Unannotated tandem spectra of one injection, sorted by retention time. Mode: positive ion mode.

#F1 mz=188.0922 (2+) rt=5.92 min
83.0498|214
84.0451|395
96.0811|108
111.0444|262
115.0546|103
118.0654|448
126.0553|234
128.0707|292
142.0863|114
143.0734|140
144.0810|200
146.0601|1000
170.0813|955
188.0910|171

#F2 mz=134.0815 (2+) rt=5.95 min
58.9355|26
58.9960|112
70.7002|26
73.7692|27
74.0609|141
76.9999|27
77.0091|26
84.1309|24
84.1582|27
88.0222|1000
92.0713|173
96.2252|26
105.0013|27
116.0710|437

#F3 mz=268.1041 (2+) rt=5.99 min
94.0404|11
113.0715|12
119.0357|38
136.0620|1000
137.0461|17
227.1028|17
268.1037|251

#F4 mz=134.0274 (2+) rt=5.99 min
56.0504|16
58.9959|88
74.0609|108
76.6367|14
77.9408|15
83.6758|14
83.8764|14
86.9902|17
88.0222|1000
92.0712|112
101.2841|15
105.0010|15
116.0710|240
134.0271|232

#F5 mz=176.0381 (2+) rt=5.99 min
58.9959|175
84.0450|263
86.0066|200
88.0761|93
112.0220|136
112.0763|57
116.0709|319
130.0324|351
130.0864|138
134.0816|111
148.0428|68
158.0276|56
158.0820|106
176.0378|1000

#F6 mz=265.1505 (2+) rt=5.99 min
60.0817|227
79.0550|253
81.0705|216
85.0291|814
91.0550|402
93.0703|256
105.0702|220
141.5884|237
174.6123|387
187.0617|652
195.6359|1000
229.0724|285
247.0823|393
247.1369|375

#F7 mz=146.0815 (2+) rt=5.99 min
58.9313|51
70.6926|50
72.0816|159
82.0661|284
83.0501|62
84.1874|52
84.2940|50
86.0606|76
96.2189|51
100.0763|1000
107.8738|52
128.0709|366
146.0807|411
151.8531|57

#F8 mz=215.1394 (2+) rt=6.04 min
55.0551|100
70.0660|357
72.0816|543
77.9402|11
96.2245|11
116.0710|1000
125.0711|12
215.1392|350

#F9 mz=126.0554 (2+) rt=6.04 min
56.0504|77
73.1110|15
76.3224|15
79.7507|16
79.7757|17
79.8671|15
83.4151|19
83.4419|20
83.5400|14
84.0451|1000
87.3665|16
96.2164|17
109.0399|15
126.0554|344

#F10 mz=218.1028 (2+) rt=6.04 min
60.0453|171
68.0502|120
69.0343|234
101.0172|90
102.0554|111
112.0761|267
113.0599|228
130.0865|97
140.0705|136
141.0546|105
158.0814|1000
200.0926|220
200.1280|138
218.1022|271

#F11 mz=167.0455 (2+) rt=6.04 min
55.0299|84
58.9334|14
66.0346|19
78.0346|105
79.7289|13
82.0409|67
94.0293|216
96.1365|13
104.0136|113
110.0353|534
122.0233|57
128.0457|35
140.0343|725
167.0449|1000

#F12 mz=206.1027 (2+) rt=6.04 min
83.0499|234
84.0450|247
111.0445|277
115.0547|163
118.0654|697
126.0556|223
128.0708|304
130.0654|832
146.0601|306
160.0758|863
170.0608|150
170.0813|1000
188.0706|829
188.0914|268

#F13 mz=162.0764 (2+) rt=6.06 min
56.0505|237
57.0346|158
58.0660|301
74.0609|249
84.0455|208
90.0556|642
100.0763|281
102.0554|613
102.0815|193
116.0333|720
116.0534|270
116.0710|1000
116.1070|488
145.0500|172

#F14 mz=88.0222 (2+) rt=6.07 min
56.0504|49
58.9959|45
61.0115|38
70.0659|54
71.0499|16
71.9910|14
72.9988|197
76.6661|11
80.0742|11
83.6989|11
83.7962|13
86.3537|11
88.0222|1000
107.8667|13

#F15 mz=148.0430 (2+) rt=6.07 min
56.0503|242
61.0116|133
76.3465|74
76.4636|80
79.7263|77
79.9066|78
83.5647|76
83.5708|81
88.0399|676
91.6702|73
91.7306|80
102.0377|1000
121.7762|85
148.0429|937

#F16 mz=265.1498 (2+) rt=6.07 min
60.0816|220
79.0549|237
81.0704|243
85.0291|1000
91.0549|364
93.0704|234
114.0375|226
162.1128|205
174.6125|395
187.0616|415
195.6357|887
229.0717|200
247.0813|254
247.1366|496

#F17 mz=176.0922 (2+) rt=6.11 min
58.9959|507
70.0660|466
71.0499|254
84.0452|656
86.0066|684
88.0764|444
112.0218|406
112.0762|181
116.0710|928
130.0324|768
130.0864|1000
134.0813|428
148.0431|177
158.0811|284

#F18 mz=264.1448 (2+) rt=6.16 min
69.0707|45
86.0972|80
87.0324|88
126.0374|160
155.0401|118
182.1184|46
186.0585|469
200.1283|377
218.1388|214
228.0689|151
228.1231|440
246.0804|216
246.1338|1000
264.1410|127

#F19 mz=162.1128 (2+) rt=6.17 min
56.0504|442
58.0660|559
74.0245|233
74.0607|281
84.0452|149
90.0556|401
100.0760|247
102.0555|1000
116.0340|231
116.0534|111
116.0710|648
116.1073|917
140.0350|92
162.1126|588

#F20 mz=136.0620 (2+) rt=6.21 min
92.0252|8
94.0406|16
119.0356|96
136.0620|1000

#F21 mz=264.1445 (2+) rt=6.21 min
69.0706|41
85.0291|25
86.0970|62
87.0322|99
126.0371|122
155.0401|95
186.0584|307
200.1283|422
218.1389|245
228.0691|101
228.1229|432
246.0797|157
246.1336|1000
264.1419|146

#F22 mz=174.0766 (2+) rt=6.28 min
56.0504|22
58.9363|19
60.0453|87
68.0504|22
72.0452|27
86.0605|26
87.8309|20
96.0450|31
97.0290|103
114.0554|1000
128.0527|29
132.0651|25
156.0654|218
174.0758|198

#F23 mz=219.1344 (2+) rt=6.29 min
55.0551|108
56.0503|59
60.0452|52
72.0815|1000
74.0608|818
86.0968|163
118.0868|177
120.0658|106
132.1017|88
160.0430|177
173.1286|341
178.0531|47
201.1230|137
219.1338|428

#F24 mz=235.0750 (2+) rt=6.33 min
58.0660|62
58.9959|17
74.0068|14
74.0609|20
81.0582|19
86.0972|1000
88.0224|24
114.0376|221
132.0481|66
217.0643|101
235.0753|42

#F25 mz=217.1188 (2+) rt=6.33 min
70.0659|1000
84.0452|132
112.0762|878
114.0377|171
126.0916|188
130.0503|392
130.0869|203
154.0862|743
157.0973|85
171.1132|197
175.1076|290
176.0921|88
200.0918|495
217.1193|424

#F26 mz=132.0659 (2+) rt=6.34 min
70.0660|319
70.6952|62
77.9412|60
83.5597|56
83.8770|57
86.0609|98
86.0970|412
86.3604|59
87.5591|58
88.0765|255
90.0556|1000
95.7255|67
114.0378|260
114.0921|69

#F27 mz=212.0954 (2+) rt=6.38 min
58.0661|49
59.0499|7
70.0659|7
72.0816|35
83.0612|6
88.0764|12
90.0921|33
110.0717|61
123.0113|34
156.0770|34
166.0982|24
168.0691|9
212.0953|1000

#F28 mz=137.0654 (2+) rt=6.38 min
55.0300|57
67.0301|30
82.0406|79
92.0251|24
94.0407|197
110.0354|368
119.0355|296
120.0398|101
137.0656|1000

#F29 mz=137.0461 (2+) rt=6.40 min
55.0300|16
67.0300|6
82.0407|20
92.0249|6
94.0406|45
110.0353|102
119.0356|81
120.0396|23
137.0462|1000

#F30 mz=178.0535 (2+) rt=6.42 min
56.0504|55
58.9959|211
74.0608|209
81.0581|51
86.9907|65
87.0270|38
88.0222|201
105.0011|61
114.0376|1000
115.0218|59
132.0479|248
137.0460|96
160.0428|765
178.0533|145

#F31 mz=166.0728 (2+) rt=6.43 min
76.4563|6
79.8565|7
80.0341|7
83.7082|6
85.0656|42
87.6477|7
109.0515|30
110.0352|35
120.0811|31
128.0458|27
135.0304|38
149.0464|74
153.0410|91
166.0726|1000

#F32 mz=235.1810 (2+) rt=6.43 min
58.0660|67
58.9959|18
81.0580|22
86.0972|1000
88.0222|18
114.0377|162
132.0482|58
217.0647|70
235.1808|490

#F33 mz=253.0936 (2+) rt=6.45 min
85.0291|40
91.0548|11
94.0407|24
110.0354|44
117.0550|25
119.0356|29
136.0758|65
137.0460|1000
155.6042|24
162.6120|32
183.6351|27

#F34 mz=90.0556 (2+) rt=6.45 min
64.4170|79
70.0658|87
72.0816|1000
76.6654|80
76.7103|80
77.9450|85
80.1576|74
80.1897|88
83.7860|82
86.3650|87
90.0555|133
91.9550|75
96.5567|78
107.8805|86

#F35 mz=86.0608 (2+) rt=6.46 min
68.0502|8
69.0343|59
73.1512|6
73.2141|6
76.3663|7
76.3895|6
76.4128|6
79.7917|6
79.8425|6
79.8638|7
83.4864|10
83.5359|6
83.5455|7
86.0608|1000

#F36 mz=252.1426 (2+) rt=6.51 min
55.0551|143
60.0816|205
71.0614|201
79.0549|154
81.0706|211
85.0291|813
91.0549|64
93.0706|165
125.1076|112
148.5965|66
154.5972|133
161.6045|448
162.1125|167
182.6280|1000

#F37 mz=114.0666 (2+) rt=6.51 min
68.0503|120
72.0451|15
86.0720|104
114.0666|1000

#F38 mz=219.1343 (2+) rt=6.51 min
55.0552|25
56.0504|171
57.0346|26
72.0816|344
74.0609|1000
77.3239|19
80.7379|17
84.0453|17
118.0865|258
121.7893|17
155.1181|25
173.1288|296
201.1236|129
219.1342|355

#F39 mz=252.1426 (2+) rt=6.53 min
55.0552|140
60.0816|171
71.0611|118
79.0550|158
81.0705|191
85.0291|633
93.0706|141
105.0010|85
148.5968|181
154.5970|149
161.6044|466
162.1127|141
169.6205|91
182.6280|1000

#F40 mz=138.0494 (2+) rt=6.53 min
79.8099|10
79.8374|11
83.4793|11
83.5090|10
83.5647|10
87.4392|9
91.6483|11
95.0442|31
96.0452|36
101.1206|10
110.0355|13
111.0392|68
120.0396|79
138.0501|1000

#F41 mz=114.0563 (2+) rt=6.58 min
68.0503|423
72.0452|90
86.0720|1000

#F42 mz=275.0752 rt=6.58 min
114.0916|18
131.1184|18
159.0279|1000
275.0754|106

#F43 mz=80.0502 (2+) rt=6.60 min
53.0395|19
80.0502|1000

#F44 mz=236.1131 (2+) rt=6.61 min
69.0344|53
84.0452|106
86.0972|300
87.1006|153
96.0450|242
97.0289|25
98.0607|73
109.0288|25
126.0553|271
138.0551|1000
144.0657|216
168.0656|411
186.0764|349
204.0871|378

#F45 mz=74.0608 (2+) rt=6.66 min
54.1230|17
56.0504|859
57.0344|338
74.0609|1000
76.7199|19
76.9052|21
77.9397|21
83.7922|18
83.8494|17
83.9860|20
86.3563|22
87.7932|19
87.9879|16
92.0845|16

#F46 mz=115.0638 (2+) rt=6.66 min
69.0539|244
72.0453|90
73.0487|87
86.0716|297
87.0692|319
87.0756|1000
105.0862|163

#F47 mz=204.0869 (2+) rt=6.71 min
69.0343|42
70.0659|26
81.0342|44
84.0451|109
96.0450|199
97.0290|43
98.0606|77
109.0289|42
126.0552|280
138.0551|1000
144.0656|272
168.0656|255
186.0761|154
204.0868|93

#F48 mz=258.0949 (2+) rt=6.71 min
76.5271|6
76.5634|7
76.5687|7
80.0046|7
83.5660|6
83.5801|7
83.6770|7
83.6828|9
83.6884|7
87.6209|8
87.6267|7
107.8624|7
159.0491|7
258.0947|1000

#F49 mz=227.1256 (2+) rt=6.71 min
70.0658|31
84.0452|41
112.0505|41
113.0545|19
114.0666|1000
116.0710|64

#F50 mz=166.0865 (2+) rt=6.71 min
79.0549|14
91.0551|14
93.0705|29
103.0548|152
107.0497|15
109.0514|12
120.0811|1000
131.0493|35
135.0307|10
149.0237|34
149.0461|34
149.0602|19
153.0408|33
166.0867|74

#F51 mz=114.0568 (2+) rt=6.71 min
68.0502|94
72.0452|145
86.0720|1000
104.0822|79

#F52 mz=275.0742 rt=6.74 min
70.0660|13
72.0816|34
77.9017|12
77.9466|10
85.0294|14
88.0220|14
114.0919|67
116.0713|13
131.1180|43
159.0280|1000
234.0769|14
257.1503|27
275.0744|103

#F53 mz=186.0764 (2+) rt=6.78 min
69.0343|51
81.0342|55
84.0451|90
96.0450|257
97.0288|73
98.0607|135
103.0330|55
126.0552|219
127.0393|48
128.0708|63
138.0551|1000
144.0656|417
168.0656|257
186.0763|318

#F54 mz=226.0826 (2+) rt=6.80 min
69.0453|34
71.0611|37
94.0406|19
95.0247|106
112.0510|1000
190.0607|40
208.0717|21
226.0816|32

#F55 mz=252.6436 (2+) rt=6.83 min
60.0816|151
81.0705|133
85.0292|555
86.0325|116
93.0705|108
149.0983|121
155.0980|99
161.6048|140
162.1052|320
169.1140|101
182.6278|161
183.1298|1000
300.3545|139
339.2353|198

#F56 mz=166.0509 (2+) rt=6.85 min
79.0549|21
91.0548|19
93.0704|29
103.0547|178
107.0496|12
120.0811|1000
131.0494|31
149.0234|15
149.0598|17

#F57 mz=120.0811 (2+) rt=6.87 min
53.0394|10
77.0394|14
91.0549|48
93.0705|63
95.0497|25
103.0547|354
105.0452|19
118.0660|11
120.0812|1000

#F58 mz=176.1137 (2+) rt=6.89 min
70.0659|71
74.0245|210
85.0752|19
88.0762|19
100.0764|59
100.0938|30
111.0815|166
112.0761|58
116.0710|158
129.1049|1000
130.0865|201
140.0799|35
158.0799|57
176.1135|93

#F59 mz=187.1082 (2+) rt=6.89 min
58.9361|12
62.0609|17
70.0660|336
105.0287|11
116.0710|1000
127.0592|13
131.2142|10
139.0587|100
145.0691|34
145.1340|30
169.0692|26
187.1076|325

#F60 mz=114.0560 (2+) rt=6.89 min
68.0502|95
72.0452|204
86.0720|1000

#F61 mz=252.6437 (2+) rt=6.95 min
60.0819|147
79.0551|125
81.0708|182
85.0291|563
86.0327|69
93.0709|63
149.0988|155
155.0989|133
161.6048|172
162.1053|357
182.6281|246
183.1298|1000
300.3506|158
339.2357|149

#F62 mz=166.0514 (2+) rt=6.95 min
79.0549|19
91.0548|15
93.0705|27
103.0548|160
107.0496|12
120.0812|1000
131.0493|30
149.0233|10
149.0598|18

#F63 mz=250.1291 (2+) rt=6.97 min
55.0551|41
72.0816|73
84.0816|55
87.0321|83
88.0762|36
114.0665|43
131.0582|34
168.1017|50
186.1126|352
204.1235|218
209.0900|35
214.1076|398
232.1182|1000
250.1291|160

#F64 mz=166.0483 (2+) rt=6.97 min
79.0550|20
91.0549|14
93.0706|31
103.0547|159
107.0495|14
120.0811|1000
131.0495|31
149.0598|20

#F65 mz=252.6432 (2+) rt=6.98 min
55.0552|63
60.0817|122
79.0550|61
81.0708|72
85.0290|452
93.0710|62
155.0983|109
161.6045|122
162.1056|256
170.1214|72
182.6282|182
183.1296|1000
300.3267|57
339.2350|180

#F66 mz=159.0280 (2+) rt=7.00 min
70.0658|39
72.0816|75
77.2476|23
77.3100|27
80.7201|22
80.7609|21
80.7862|23
84.3950|20
84.4124|21
84.4268|23
84.5033|21
113.0791|30
113.1074|36
159.0279|1000

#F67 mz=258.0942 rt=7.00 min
59.0792|9
83.8877|18
83.9020|15
83.9775|10
83.9846|12
84.0239|13
84.1096|11
84.1162|10
87.9359|12
92.0299|16
92.0639|16
149.1254|11
258.0952|1000

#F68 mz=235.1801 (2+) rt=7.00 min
58.0660|55
86.0972|1000
235.1808|481

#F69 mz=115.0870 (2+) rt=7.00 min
70.0660|1000
87.0924|14
97.0766|63
115.0870|267

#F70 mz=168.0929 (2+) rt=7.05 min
93.0707|36
96.0450|121
98.0607|32
103.0548|172
104.0583|59
105.0614|147
120.0811|1000
121.0846|268
122.0881|772
126.0554|60
133.0552|39
138.0551|186
150.0548|45
168.0918|145

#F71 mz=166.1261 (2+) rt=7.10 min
79.0550|19
91.0549|18
93.0706|26
103.0547|169
107.0497|14
120.0811|1000
131.0495|30
149.0600|19

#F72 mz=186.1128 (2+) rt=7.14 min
55.0551|48
82.0659|345
84.0814|29
96.0448|25
98.0604|14
112.0762|15
126.0551|38
128.0709|1000
138.0552|108
140.0709|89
140.1072|35
144.0656|52
168.0656|33
186.1127|417

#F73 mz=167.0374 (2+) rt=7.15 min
57.0344|22
65.0064|18
80.0584|13
92.0581|13
94.0736|22
103.0395|52
103.0549|31
104.0581|163
120.0812|138
121.0323|45
121.0847|1000
132.0528|36
150.0633|20
167.0378|15

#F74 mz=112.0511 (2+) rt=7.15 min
58.9350|5
68.0139|9
69.0456|51
77.0848|7
77.2700|6
77.2744|7
79.7306|6
88.3913|6
92.4808|6
94.0406|31
95.0247|200
95.0609|53
107.8801|6
112.0510|1000

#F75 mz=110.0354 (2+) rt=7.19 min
55.0300|314
82.0406|45
97.0277|19
98.0357|18
110.0353|235
128.0457|1000

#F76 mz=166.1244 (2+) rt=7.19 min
79.0549|20
91.0550|19
93.0705|32
103.0547|165
107.0495|12
120.0812|1000
131.0495|31
149.0601|16

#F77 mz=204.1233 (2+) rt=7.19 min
56.0504|51
67.0551|93
74.0609|151
85.0655|154
96.0453|80
101.0175|152
126.0554|129
138.0552|317
140.1071|307
144.0657|114
168.0657|115
186.0770|85
186.1129|109
204.1232|1000

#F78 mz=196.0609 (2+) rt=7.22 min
65.0394|75
111.0446|43
121.0288|1000

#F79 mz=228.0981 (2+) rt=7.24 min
56.0501|10
69.0453|25
83.0611|122
93.0455|82
94.0406|10
95.0246|61
95.0611|45
110.0717|612
111.0559|20
112.0510|1000
156.0769|495
182.0926|422
210.0886|68
228.0998|548

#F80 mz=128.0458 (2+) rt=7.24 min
55.0300|64
55.0550|19
73.5532|13
76.7658|16
77.9536|15
80.2128|13
80.2306|12
82.0659|212
83.9037|17
83.9228|13
87.9031|12
110.0354|341
111.0386|60
128.0457|1000

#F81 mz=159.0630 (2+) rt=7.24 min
72.0817|92
76.4707|32
76.5932|28
77.9512|38
83.6010|32
83.6064|32
86.0970|33
86.3723|41
107.8899|34
113.0793|33
113.1076|141
117.0741|37
130.8195|30
159.0626|1000

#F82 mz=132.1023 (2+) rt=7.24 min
58.9406|25
59.2451|25
77.9480|22
79.8709|24
83.4840|23
83.5319|33
86.0971|1000
87.4127|21
87.6806|21
96.2328|34
104.0582|27
130.5827|27
132.1022|39
152.3242|25

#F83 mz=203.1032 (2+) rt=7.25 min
68.0505|31
84.0453|54
85.0289|25
86.0605|130
94.0658|27
112.0761|397
130.0499|212
130.0651|66
140.0707|1000
151.9265|27
157.0761|34
157.0974|62
186.0762|552
203.1030|68

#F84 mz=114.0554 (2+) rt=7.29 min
68.0503|1000
69.0707|46
70.7013|14
74.1677|14
77.2461|13
77.4450|13
79.0550|91
84.6267|17
84.6480|14
86.0721|28
96.0813|58
96.2344|13
107.8898|15
114.0554|370

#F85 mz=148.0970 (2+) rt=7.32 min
56.0504|495
58.0660|613
59.0502|61
74.0245|240
74.0608|305
76.0401|34
77.2479|25
80.7031|22
84.0452|107
84.4135|23
88.0402|90
102.0555|850
102.0919|1000
148.0971|323

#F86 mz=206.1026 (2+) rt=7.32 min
82.0659|273
83.0499|260
90.0556|356
100.0763|130
111.0446|119
126.0553|124
128.0709|423
142.0865|107
146.0813|965
160.0972|151
164.0924|131
170.0813|528
188.0919|1000
206.1027|409

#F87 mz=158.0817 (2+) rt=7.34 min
55.0187|68
56.0503|72
68.0503|51
70.0660|218
71.0499|88
84.0816|48
88.0764|26
98.0606|657
99.0445|26
112.0761|366
112.1120|86
116.0710|1000
130.0652|50
158.0814|579

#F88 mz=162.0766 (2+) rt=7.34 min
56.0504|355
70.0297|73
74.0608|897
76.0401|443
84.0451|368
98.0605|143
99.0443|73
102.0554|981
116.0170|162
116.0711|194
120.0659|1000
144.0657|656
145.0497|132
162.0761|222

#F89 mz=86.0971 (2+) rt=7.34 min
69.0708|42
76.4600|32
76.5124|30
76.5534|35
76.5607|32
79.7172|30
80.0016|32
83.5007|35
83.5346|29
83.6395|38
86.0971|1000
96.2303|39
96.3060|33
96.3261|40

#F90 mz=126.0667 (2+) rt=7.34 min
69.0455|15
82.0294|7
83.0610|9
84.0449|7
87.5627|5
94.0406|5
95.0245|55
96.2197|5
96.2255|6
109.0401|163
126.0665|1000

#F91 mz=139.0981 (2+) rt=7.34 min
54.0346|66
54.1274|20
56.9657|17
77.3524|18
81.0454|935
84.2190|15
92.1108|195
92.7707|18
96.2267|19
107.8824|24
112.8934|15
122.0716|492
139.0979|1000
151.9904|19

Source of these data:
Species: Homo sapiens
Instrument: Thermo Q Exactive HF hybrid Orbitrap
Material: feces
Time: infancy
Clinical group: peanut allergic
This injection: chromatography: HILIC; SeQuant ZIC-pHILIC (150 x 2.1 mm,5um); allergic infant: Allergic infant
Title: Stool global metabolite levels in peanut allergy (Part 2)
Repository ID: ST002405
